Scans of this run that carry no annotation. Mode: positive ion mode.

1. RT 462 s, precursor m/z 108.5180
87.005 192
96.010 73
98.513 999
104.040 110
108.520 320

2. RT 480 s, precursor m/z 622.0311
311.945 61
316.945 53
371.965 60
372.036 57
387.135 53
455.983 55
477.977 89
540.008 114
558.014 123
622.032 999

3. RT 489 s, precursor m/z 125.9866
84.960 999
102.971 95
112.993 95
114.018 71
115.031 130
116.976 63
117.975 103
120.983 71
125.985 43

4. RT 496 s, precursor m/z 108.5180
87.008 848
96.009 999
97.007 547
99.013 886

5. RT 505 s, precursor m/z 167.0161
84.960 999
96.958 67
120.980 173
125.069 122
125.957 59
138.986 102
143.992 307
144.980 94
149.013 114
162.007 464

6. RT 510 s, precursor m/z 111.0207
87.005 707
88.002 217
96.010 314
97.011 999
97.028 179
100.013 251
106.015 616
107.009 195
109.017 462
111.018 264

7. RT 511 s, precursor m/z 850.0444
95.089 129
331.220 122
421.396 122
461.844 126
561.248 122
653.274 126
755.393 133
808.006 999
809.007 251
850.052 363

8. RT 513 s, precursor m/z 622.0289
231.910 41
247.935 53
266.929 50
269.940 55
274.937 38
373.981 49
540.003 113
563.265 49
619.446 93
622.027 999

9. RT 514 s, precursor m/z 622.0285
246.924 51
285.946 48
332.934 54
413.966 61
456.006 46
540.008 112
558.028 108
619.366 76
619.442 53
622.030 999

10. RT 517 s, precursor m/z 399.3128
116.973 83
232.053 83
289.294 120
315.218 108
331.162 88
337.198 177
351.832 88
386.746 86
397.270 83
399.308 999

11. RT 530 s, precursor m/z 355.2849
90.058 143
184.071 148
184.089 152
212.847 105
265.270 240
288.123 118
314.281 122
344.299 114
349.317 118
355.285 999

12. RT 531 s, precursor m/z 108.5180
87.005 999
96.013 266
97.011 250

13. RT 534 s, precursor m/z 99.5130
74.939 507
78.001 491
87.006 476
88.005 682
96.009 935
97.009 999
98.008 571

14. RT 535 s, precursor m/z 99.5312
79.021 652
96.016 999
97.008 782
97.030 717

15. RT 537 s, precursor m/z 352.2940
83.084 140
97.103 169
125.000 190
127.099 145
184.072 966
199.964 128
264.271 999
265.271 252
331.310 165
343.297 248

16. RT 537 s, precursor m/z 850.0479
87.043 511
336.076 268
483.657 202
598.224 220
622.371 214
675.978 208
807.937 339
807.992 999
808.992 452
846.595 482

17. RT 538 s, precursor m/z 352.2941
86.097 98
125.001 189
149.992 94
184.073 559
264.271 999
265.274 416
309.922 115
321.930 112
334.310 98
343.290 203

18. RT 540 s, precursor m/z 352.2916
86.099 259
125.001 192
140.002 156
168.040 178
184.077 624
256.263 134
264.269 999
310.890 205
316.265 143
338.859 201

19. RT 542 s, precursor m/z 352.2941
86.095 63
184.074 999
224.171 70
264.268 472
265.274 120
327.977 55
330.684 55
331.310 152
339.117 76
343.803 80

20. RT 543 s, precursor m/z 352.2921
117.071 115
125.000 146
135.115 195
184.074 999
259.115 119
264.266 853
295.001 115
322.217 124
343.287 539
344.301 230

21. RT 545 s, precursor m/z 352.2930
125.000 186
184.075 999
185.081 126
239.243 243
256.259 79
264.269 634
265.272 350
266.274 85
331.303 214
343.291 400

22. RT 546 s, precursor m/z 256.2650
103.095 107
133.974 95
143.963 103
158.893 99
168.086 115
233.902 90
235.894 90
243.898 90
250.917 185
256.266 999

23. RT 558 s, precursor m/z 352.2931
98.995 79
184.073 999
239.235 97
256.261 125
264.234 64
264.268 818
331.305 109
343.289 382
343.795 71
346.838 80

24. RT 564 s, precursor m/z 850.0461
245.939 123
385.267 160
387.282 135
502.495 138
586.507 101
665.741 101
808.007 999
809.012 224
846.569 151
850.043 375

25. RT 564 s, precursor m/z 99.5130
85.032 360
96.010 441
97.010 999
97.027 252

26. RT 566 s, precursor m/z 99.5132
78.989 494
85.944 138
86.979 276
88.007 253
88.031 528
97.009 999

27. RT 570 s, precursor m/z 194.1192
130.994 78
135.043 135
154.110 122
178.991 52
187.962 104
190.990 87
194.120 999

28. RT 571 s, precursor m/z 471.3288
265.242 111
305.031 100
329.106 97
423.292 118
424.720 97
426.290 104
464.990 97
468.357 107
468.831 100
471.331 999

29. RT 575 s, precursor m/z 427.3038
235.109 103
307.199 103
315.975 111
337.164 100
365.789 125
385.237 133
389.765 136
401.415 111
414.813 114
427.304 999

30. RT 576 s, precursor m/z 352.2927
82.065 53
184.074 999
262.247 46
264.179 54
264.270 668
297.099 59
305.381 54
343.284 161
343.795 110
344.305 75

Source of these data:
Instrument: maXis
Run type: blank
Dataset: CalTech murine model autism study
Accession: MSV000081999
